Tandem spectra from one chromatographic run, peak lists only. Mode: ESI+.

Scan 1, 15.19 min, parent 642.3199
57.072 37
64.980 45
69.047 18
70.067 87
72.083 21
81.072 21
83.052 18
86.099 34
89.062 54
91.057 132
95.088 20
101.062 24
105.073 35
133.089 33
229.160 27
253.081 38
269.005 22
279.060 48
279.238 35
297.071 53
335.133 999
336.136 202
337.139 26
337.244 57
353.208 41
371.105 30
371.219 33
380.286 31

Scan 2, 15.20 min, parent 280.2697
57.072 83
67.056 66
69.072 41
71.088 22
81.072 100
83.088 39
85.103 65
89.062 18
91.056 999
92.060 79
93.072 28
95.088 106
97.103 28
105.072 16
107.088 27
109.104 83
113.098 41
119.088 18
121.104 34
123.119 34
127.114 16
133.104 38
135.119 42
149.026 464
149.135 28
150.029 41
167.022 19
261.226 17

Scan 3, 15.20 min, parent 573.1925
57.072 91
64.980 39
67.057 39
69.047 36
69.072 36
70.067 109
81.072 62
86.099 43
87.047 41
89.062 96
91.057 141
95.088 63
101.062 36
105.073 87
109.104 49
113.099 40
123.120 40
133.089 58
229.160 46
279.060 35
279.238 154
297.071 37
301.148 158
335.133 999
336.136 199
337.243 168
353.208 95
371.219 76

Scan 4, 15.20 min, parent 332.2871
57.072 232
67.056 143
69.072 110
71.088 70
81.072 210
83.088 108
85.104 136
91.057 999
92.060 74
93.072 69
95.088 217
97.104 70
107.088 65
109.104 162
113.099 117
121.104 71
123.120 70
127.115 59
133.104 76
135.120 88
149.027 285
167.023 93
169.038 77
185.034 82
237.139 114
279.238 153
301.147 170
321.234 87

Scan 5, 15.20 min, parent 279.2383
57.072 166
67.056 117
69.072 64
71.088 35
81.072 173
83.088 62
85.103 132
91.057 999
92.060 79
93.072 47
95.088 189
97.104 44
107.088 50
109.104 144
113.099 135
119.088 33
121.104 57
123.120 62
127.115 67
133.104 75
135.120 85
137.135 29
149.026 667
149.136 54
150.030 59
237.138 39
261.226 46
279.237 238

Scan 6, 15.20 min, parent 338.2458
57.072 326
67.056 212
69.072 159
81.072 285
83.088 137
85.104 199
89.062 88
91.057 999
93.072 95
95.018 90
95.088 294
97.104 93
107.088 90
109.104 218
113.099 156
121.104 105
123.120 99
133.104 104
135.120 124
149.027 297
167.023 129
169.038 110
185.034 130
237.139 125
279.238 186
301.147 250
335.132 511
336.135 106

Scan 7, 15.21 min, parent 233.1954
57.072 110
67.056 72
69.072 43
71.088 19
81.072 103
83.088 34
85.067 21
85.103 78
88.078 25
91.056 754
92.060 59
93.072 28
95.088 111
97.103 26
107.088 25
109.104 85
113.099 17
121.104 29
123.119 27
133.104 37
135.120 43
149.026 999
149.135 31
150.030 90
151.115 17
153.130 18
200.205 77
233.194 16

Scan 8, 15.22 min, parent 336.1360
57.072 410
67.056 254
69.072 203
71.088 119
81.072 359
83.088 166
85.104 276
89.062 158
91.057 999
93.072 128
95.088 380
109.104 279
113.099 227
121.104 145
123.120 123
127.115 126
133.104 139
135.120 179
149.027 320
167.023 161
169.038 137
185.034 180
237.139 193
279.237 317
301.147 798
302.150 126
321.234 125
336.135 161

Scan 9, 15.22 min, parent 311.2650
57.072 366
67.056 325
69.072 169
71.088 85
81.072 447
83.088 154
85.103 311
89.062 87
91.057 999
92.060 79
93.072 134
95.088 443
97.104 100
107.088 115
109.104 301
113.099 225
119.088 76
121.104 137
123.119 120
127.114 100
133.104 150
135.120 168
149.026 591
149.135 101
167.022 86
279.237 300
301.146 291
303.222 94

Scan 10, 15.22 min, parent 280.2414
57.072 297
67.056 214
69.072 133
71.088 73
81.072 311
83.088 117
85.103 228
89.062 61
91.057 999
92.060 75
93.072 86
95.088 324
97.104 80
107.088 91
109.104 233
113.099 193
119.088 55
121.104 107
123.120 107
127.115 92
133.104 118
135.120 141
149.026 939
149.136 84
150.030 83
237.138 66
261.226 71
280.241 60

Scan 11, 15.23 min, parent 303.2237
57.072 482
67.056 400
69.072 262
71.088 156
81.072 578
83.088 244
85.103 343
89.062 146
91.057 999
93.072 169
95.088 556
97.104 166
107.088 156
109.104 365
113.099 223
121.104 179
123.120 159
127.115 103
133.104 181
135.120 219
149.026 728
149.136 128
167.023 129
185.033 106
237.138 107
279.237 304
301.147 385
303.223 141

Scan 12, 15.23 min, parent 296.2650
55.056 93
57.072 420
67.056 345
69.072 255
71.088 161
81.072 519
83.088 242
85.103 305
89.062 128
91.057 999
93.072 158
95.088 550
97.104 174
107.088 160
109.104 371
113.099 209
119.088 103
121.104 187
123.119 159
127.114 96
133.104 174
135.120 209
149.026 825
149.135 129
167.022 128
185.033 90
237.138 107
279.237 307

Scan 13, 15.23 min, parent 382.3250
57.072 376
69.047 286
69.072 228
71.088 246
81.072 271
83.088 201
89.062 500
91.057 295
93.039 160
95.019 232
95.088 296
98.978 179
109.104 241
133.089 259
151.028 200
153.043 204
167.023 346
169.039 359
185.034 433
237.139 364
301.148 999
302.151 173
321.234 281
335.133 750
336.136 157
337.242 775
339.258 341
379.322 207

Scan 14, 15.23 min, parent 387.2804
57.072 526
67.056 203
69.047 386
69.072 308
71.088 353
81.072 371
83.088 282
85.104 221
89.062 715
91.057 368
95.088 420
98.978 195
109.104 300
133.089 351
151.028 340
153.043 358
167.023 599
169.039 615
185.034 743
229.007 263
237.139 627
301.148 999
321.234 470
335.133 808
337.242 696
339.258 440
379.322 274
387.280 243

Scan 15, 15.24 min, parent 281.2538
55.056 115
57.072 474
67.056 335
69.072 350
71.088 227
81.072 583
83.088 331
85.103 287
89.062 123
91.057 999
93.072 167
95.088 615
97.104 258
107.088 176
109.104 426
111.119 112
113.099 182
119.088 121
121.104 226
123.120 201
133.104 187
135.120 225
147.120 104
149.026 886
149.136 160
167.022 139
237.138 120
279.237 323

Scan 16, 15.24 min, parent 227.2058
55.056 48
57.072 242
67.056 108
69.072 178
71.088 103
81.072 236
83.088 194
85.103 105
91.057 648
92.060 48
93.072 55
95.088 259
97.104 166
107.088 66
109.104 195
111.119 71
121.104 84
123.119 92
133.104 66
135.120 95
137.135 47
147.120 49
149.026 999
149.135 69
150.030 88
161.099 68
200.205 134
203.111 48

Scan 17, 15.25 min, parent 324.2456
55.056 257
57.072 840
67.056 578
69.072 632
71.088 404
81.072 999
83.088 611
85.104 391
89.062 280
91.057 729
93.072 317
95.018 288
95.088 993
97.104 454
107.088 334
109.104 656
121.104 377
123.120 319
133.104 283
135.120 353
149.027 377
151.027 309
167.023 472
169.038 382
185.034 434
237.138 427
279.237 307
303.223 342

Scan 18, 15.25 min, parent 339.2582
57.072 999
67.056 498
69.047 352
69.072 599
71.088 559
81.072 859
83.088 618
85.104 353
89.062 475
91.057 810
95.018 480
95.088 901
97.104 464
109.104 686
121.104 381
123.120 314
135.120 338
151.028 543
153.043 408
167.023 805
169.038 658
185.034 781
237.139 912
301.147 428
303.223 350
321.234 627
337.242 329
339.258 679

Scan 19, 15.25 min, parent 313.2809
55.056 242
57.072 999
67.056 477
69.072 594
71.088 414
81.072 832
83.088 588
85.104 321
89.062 258
91.057 734
93.072 251
95.088 889
97.104 428
107.088 299
109.104 674
121.104 308
123.120 314
127.115 240
133.104 228
135.120 307
149.027 412
151.028 313
167.023 382
169.039 334
185.034 321
237.139 598
279.238 335
301.147 305

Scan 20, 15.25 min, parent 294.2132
55.056 226
57.072 974
67.056 509
69.072 626
71.088 470
81.072 941
83.088 647
85.103 323
89.062 253
91.057 970
93.072 276
95.088 999
97.104 496
107.088 287
109.104 715
119.088 229
121.104 324
123.120 322
133.104 248
135.120 326
149.026 601
151.027 220
167.023 323
169.038 232
185.033 254
237.138 321
259.174 228
279.237 267

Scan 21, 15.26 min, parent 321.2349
57.072 999
67.056 448
69.072 502
71.088 394
81.072 761
83.088 508
85.103 234
89.062 284
91.057 520
95.018 268
95.088 786
97.104 383
107.088 251
109.104 630
119.088 245
121.104 275
123.120 286
127.115 315
135.120 308
149.026 320
151.027 312
167.023 472
169.038 362
185.034 439
237.138 466
259.174 284
303.223 365
321.234 270

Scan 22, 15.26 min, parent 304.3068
57.072 999
67.056 438
69.072 476
71.088 337
81.072 739
83.088 502
85.103 211
89.062 248
91.057 515
93.072 215
95.018 217
95.088 746
97.104 348
107.088 227
109.104 583
119.088 204
121.104 239
123.120 253
127.115 337
135.120 301
149.027 337
151.027 225
167.023 325
169.038 257
185.034 286
237.138 322
259.174 251
279.237 238

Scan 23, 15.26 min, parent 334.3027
57.072 999
67.056 351
69.047 202
69.072 360
71.088 294
81.072 559
83.088 392
89.062 276
91.057 353
95.018 225
95.088 562
97.104 249
107.088 183
109.104 478
119.088 210
121.104 190
123.120 207
127.115 303
135.120 233
151.027 267
153.043 201
167.023 404
169.038 348
185.034 412
237.139 380
259.175 247
303.223 230
321.234 222

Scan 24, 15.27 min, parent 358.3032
57.072 946
67.056 443
69.047 501
69.072 615
71.088 553
77.008 337
81.072 847
83.088 707
89.062 757
91.057 467
95.018 574
95.088 915
97.104 454
109.104 650
119.088 341
121.104 317
123.120 339
133.089 456
151.027 530
153.043 446
167.023 824
169.038 753
185.034 887
237.139 999
259.175 679
303.223 438
318.247 417
321.234 762

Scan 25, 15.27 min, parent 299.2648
57.072 999
67.056 413
69.047 177
69.072 393
71.088 281
81.072 656
83.088 439
85.103 174
89.062 204
91.057 413
93.072 184
95.088 681
97.104 303
107.088 180
109.104 576
119.088 195
121.104 208
123.120 227
127.114 358
135.120 284
149.026 260
151.027 160
167.022 225
169.038 161
185.033 180
237.138 229
259.174 175
279.237 245

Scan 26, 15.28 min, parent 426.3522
55.056 162
57.072 877
69.047 471
69.072 164
70.067 168
71.088 361
74.099 141
81.072 152
83.052 166
83.088 253
85.104 235
89.062 999
95.088 196
109.104 166
119.089 197
133.089 522
156.993 317
177.116 169
213.057 160
229.007 260
259.175 581
301.148 163
318.247 189
320.263 212
337.031 243
379.322 353
380.286 733
393.095 347

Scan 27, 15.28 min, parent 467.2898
55.056 170
57.072 855
69.047 385
69.072 130
70.067 205
71.088 327
83.052 184
83.088 219
85.104 205
89.062 999
95.088 136
98.987 142
105.073 141
119.089 178
133.089 492
138.982 123
156.993 309
177.117 128
259.175 456
301.148 123
318.248 154
335.132 136
337.031 216
380.286 164
393.095 284
431.308 248
435.222 174
467.290 250

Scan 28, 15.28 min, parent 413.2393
55.056 242
57.072 999
69.047 517
69.072 196
70.067 181
71.088 354
81.072 215
83.052 153
83.088 330
85.104 222
89.062 984
93.039 212
95.088 248
101.099 183
105.073 158
109.104 204
119.089 254
133.089 493
156.993 354
213.057 207
229.007 337
259.175 415
320.263 254
337.031 180
379.322 248
380.285 867
381.289 181
393.095 267

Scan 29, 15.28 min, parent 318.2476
55.056 218
57.072 999
67.056 481
69.047 220
69.072 484
71.088 303
81.072 816
83.088 537
89.062 220
91.057 330
95.088 819
97.104 343
107.088 215
109.104 647
119.088 216
121.104 245
123.120 275
127.115 242
133.104 215
135.120 257
151.027 211
167.023 283
185.034 232
187.116 216
237.138 208
245.231 210
263.242 231
303.223 268

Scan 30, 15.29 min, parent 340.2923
57.072 999
67.056 440
69.047 308
69.072 531
71.088 371
81.072 866
83.088 642
89.062 353
91.057 368
95.088 933
97.104 417
109.104 757
121.104 319
123.120 346
133.104 297
135.120 290
151.028 409
153.043 305
167.023 543
169.039 443
185.034 502
187.116 852
237.139 718
245.232 430
263.243 489
280.269 371
315.202 412
321.234 610

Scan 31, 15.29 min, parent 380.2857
55.056 431
57.072 878
67.056 484
69.047 333
69.072 639
71.088 418
81.072 955
83.088 742
89.062 569
95.018 386
95.088 999
97.104 440
109.104 647
119.088 252
121.104 311
123.120 317
133.089 319
133.104 286
151.027 289
153.043 252
167.023 454
169.038 385
185.034 451
237.139 455
245.231 342
263.242 329
321.234 349
380.285 498

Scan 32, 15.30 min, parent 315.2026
57.072 999
67.056 461
69.072 537
71.088 345
81.072 849
83.088 631
89.062 277
91.057 382
95.088 925
97.104 406
109.104 703
121.104 339
123.120 343
135.120 275
167.023 397
169.038 288
185.033 313
187.116 797
235.174 423
237.138 391
245.231 315
261.154 373
263.242 338
276.177 299
277.185 300
280.269 298
303.223 304
315.201 368

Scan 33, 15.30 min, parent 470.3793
57.072 557
59.051 87
64.980 139
69.047 307
69.072 109
70.067 170
71.088 313
74.099 108
81.072 85
83.052 146
83.088 125
85.104 204
87.047 99
89.062 999
95.088 112
105.073 140
133.089 501
156.993 93
177.116 143
229.007 92
230.253 106
259.175 125
269.005 106
335.133 94
337.031 178
379.322 91
380.286 173
393.095 239

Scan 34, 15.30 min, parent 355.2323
55.056 329
57.072 831
67.056 405
69.047 328
69.072 524
71.088 371
77.008 262
81.072 743
83.088 618
89.062 473
91.057 337
95.018 406
95.088 776
97.104 336
109.104 559
121.104 261
123.120 285
133.089 269
151.028 357
153.043 281
167.023 560
169.039 441
185.034 513
187.116 999
199.077 250
237.139 434
315.202 328
321.234 277

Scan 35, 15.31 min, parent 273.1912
55.056 196
57.072 841
67.056 274
69.072 377
71.088 278
81.072 598
83.088 480
91.057 503
95.088 686
97.104 281
107.088 203
109.104 506
121.104 250
123.119 265
135.120 229
149.026 264
151.027 190
167.022 277
187.115 480
199.077 311
219.127 224
235.123 179
235.174 999
237.138 209
245.231 185
261.153 597
263.242 211
273.190 235

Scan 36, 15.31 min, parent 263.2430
55.056 231
57.072 999
67.056 325
69.047 196
69.072 443
71.088 322
81.072 678
83.088 537
85.103 204
91.057 573
95.018 197
95.088 758
97.104 330
107.088 230
109.104 588
121.104 293
123.120 296
133.104 192
135.120 245
149.026 301
167.022 253
187.116 413
199.077 278
219.106 214
219.127 242
235.174 966
237.138 215
261.153 687

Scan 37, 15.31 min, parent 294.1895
57.072 633
67.056 189
69.072 226
71.088 174
81.072 346
83.088 286
91.057 249
95.088 390
97.104 156
109.104 300
121.104 151
123.120 157
151.027 154
167.023 208
169.038 166
185.034 159
187.116 371
199.077 193
235.174 999
236.178 157
237.139 374
255.180 152
261.154 836
273.190 195
276.178 871
277.185 933
278.189 173
294.188 401

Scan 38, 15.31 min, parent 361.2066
55.056 317
57.072 819
67.056 281
69.047 367
69.072 401
71.088 346
77.008 280
81.072 544
83.088 545
89.062 547
91.057 223
95.019 497
95.088 621
97.104 247
109.104 410
133.089 326
151.028 505
153.043 419
167.023 780
169.039 665
185.034 731
187.116 999
199.078 398
237.139 758
243.141 273
303.223 321
315.202 301
321.234 534

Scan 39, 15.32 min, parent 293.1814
55.056 168
57.072 764
67.056 235
69.072 309
71.088 211
81.072 478
83.088 357
91.057 324
95.018 167
95.088 512
97.104 203
109.104 352
121.104 184
123.120 172
135.120 154
151.027 174
167.022 254
169.038 168
185.033 179
187.116 264
199.077 170
235.174 999
236.177 153
237.138 199
243.140 156
261.153 750
276.177 777
277.185 899

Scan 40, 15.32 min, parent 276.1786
57.072 581
67.056 183
69.072 259
71.088 195
81.072 380
83.088 286
91.057 317
95.088 458
97.104 181
109.104 337
121.104 170
123.119 169
135.120 149
149.026 160
151.027 139
167.022 211
179.110 158
187.115 172
219.106 166
219.127 174
235.123 144
235.174 999
236.177 166
237.138 195
243.140 178
261.153 652
263.169 141
276.177 835

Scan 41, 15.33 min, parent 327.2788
57.072 710
67.056 278
69.047 194
69.072 334
71.088 259
81.072 490
83.088 341
89.062 215
91.057 262
95.018 282
95.088 519
97.104 208
109.104 357
151.027 310
153.043 237
167.023 459
169.038 365
185.034 425
187.116 250
235.174 328
237.139 458
243.141 185
261.154 999
276.178 770
277.183 239
294.188 273
303.223 301
321.234 239

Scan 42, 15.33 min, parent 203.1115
55.056 153
57.072 773
67.056 234
69.047 210
69.072 433
71.088 326
81.072 573
83.088 506
85.103 231
91.057 850
95.088 707
97.104 331
98.978 146
107.088 184
109.104 543
111.119 150
121.104 259
123.120 316
133.104 149
135.120 236
137.135 176
149.026 999
149.136 175
161.099 337
175.115 178
177.095 197
185.085 198
203.111 222

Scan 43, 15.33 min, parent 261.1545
57.072 804
67.056 270
69.047 186
69.072 400
71.088 300
81.072 599
83.088 417
85.103 224
91.057 497
95.018 205
95.088 704
97.104 291
107.088 207
109.104 515
121.104 250
123.120 270
135.120 215
149.026 265
151.027 173
167.023 237
179.110 184
219.106 224
219.127 227
235.123 187
235.174 999
237.138 238
243.140 182
261.154 635

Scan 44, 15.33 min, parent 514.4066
57.072 429
59.051 114
64.980 144
69.047 230
69.072 105
70.067 248
71.088 299
72.083 71
81.072 81
83.052 167
83.088 84
85.104 194
86.099 102
87.047 137
89.062 999
95.088 99
105.073 176
109.104 86
117.094 89
123.120 72
133.089 488
177.116 156
229.160 75
230.253 72
259.175 112
337.031 117
371.171 71
393.095 121

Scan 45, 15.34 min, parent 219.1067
55.056 201
57.072 918
67.056 314
69.047 260
69.072 601
71.088 451
81.072 799
83.088 639
85.103 309
91.057 999
95.018 199
95.088 999
97.104 468
107.088 267
109.104 800
111.119 236
119.088 196
121.104 371
123.120 473
133.104 207
135.083 251
135.120 329
137.135 234
149.026 929
149.136 246
161.099 267
179.110 212
219.106 349

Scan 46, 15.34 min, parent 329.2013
57.072 869
67.056 463
69.047 340
69.072 608
71.088 480
77.008 336
81.072 938
83.088 575
85.104 293
89.062 335
91.057 434
95.018 516
95.088 999
97.104 410
107.088 303
109.104 667
121.104 357
123.120 404
151.027 541
153.043 439
167.023 868
169.038 733
185.034 875
237.139 955
261.154 757
276.178 643
303.223 542
321.234 666

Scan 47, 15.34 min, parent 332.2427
57.072 830
67.056 417
69.047 381
69.072 539
71.088 447
77.008 330
81.072 768
83.088 516
89.062 353
91.057 499
95.018 505
95.088 850
97.104 358
107.088 270
109.104 583
121.104 289
123.120 332
151.027 605
153.043 507
167.023 999
169.038 801
185.034 999
219.128 293
237.139 923
261.154 820
276.178 645
303.223 507
321.234 517

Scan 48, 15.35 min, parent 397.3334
55.056 293
57.072 999
67.057 394
69.047 704
69.072 488
70.067 239
71.088 463
81.072 637
83.088 513
85.104 272
89.062 815
93.039 465
93.073 231
95.019 324
95.088 730
97.104 294
105.073 304
107.088 308
109.034 244
109.104 533
119.089 304
121.104 312
123.120 403
133.089 551
229.007 656
359.248 259
379.322 624
380.286 515

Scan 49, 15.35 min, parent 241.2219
55.056 218
57.072 928
67.056 360
69.047 283
69.072 650
71.088 488
81.072 814
83.088 643
85.104 304
91.057 821
93.072 215
95.018 248
95.088 999
97.104 473
107.088 274
109.104 789
119.088 213
121.104 392
123.120 460
135.083 310
135.120 340
149.027 571
149.136 226
167.023 253
219.128 283
235.123 241
235.174 512
237.138 420

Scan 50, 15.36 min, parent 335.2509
57.072 691
67.056 295
69.047 303
69.072 380
71.088 369
77.008 292
81.072 605
83.088 365
89.062 228
91.057 334
95.019 443
95.088 638
97.104 256
107.088 204
109.104 438
121.104 250
123.120 299
151.028 535
153.043 494
167.023 839
169.039 714
185.034 859
219.128 225
237.139 999
261.154 330
276.178 259
303.223 381
321.234 815

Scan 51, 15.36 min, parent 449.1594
57.072 752
59.051 186
64.980 335
69.047 663
69.072 264
70.067 347
71.088 379
81.072 277
83.052 201
83.088 253
85.104 237
87.047 176
89.062 999
95.088 303
104.995 236
105.073 366
107.088 181
109.104 254
119.089 253
121.104 183
123.120 297
133.089 603
177.117 198
187.000 222
229.007 263
259.175 186
269.005 210
379.322 627

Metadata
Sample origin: Buttiauxella noackiae
Acquired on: Q Exactive
Preparation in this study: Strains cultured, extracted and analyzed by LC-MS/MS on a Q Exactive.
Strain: NSW 11
Study: Tiny Earth JGI strains Batch 1
Accession: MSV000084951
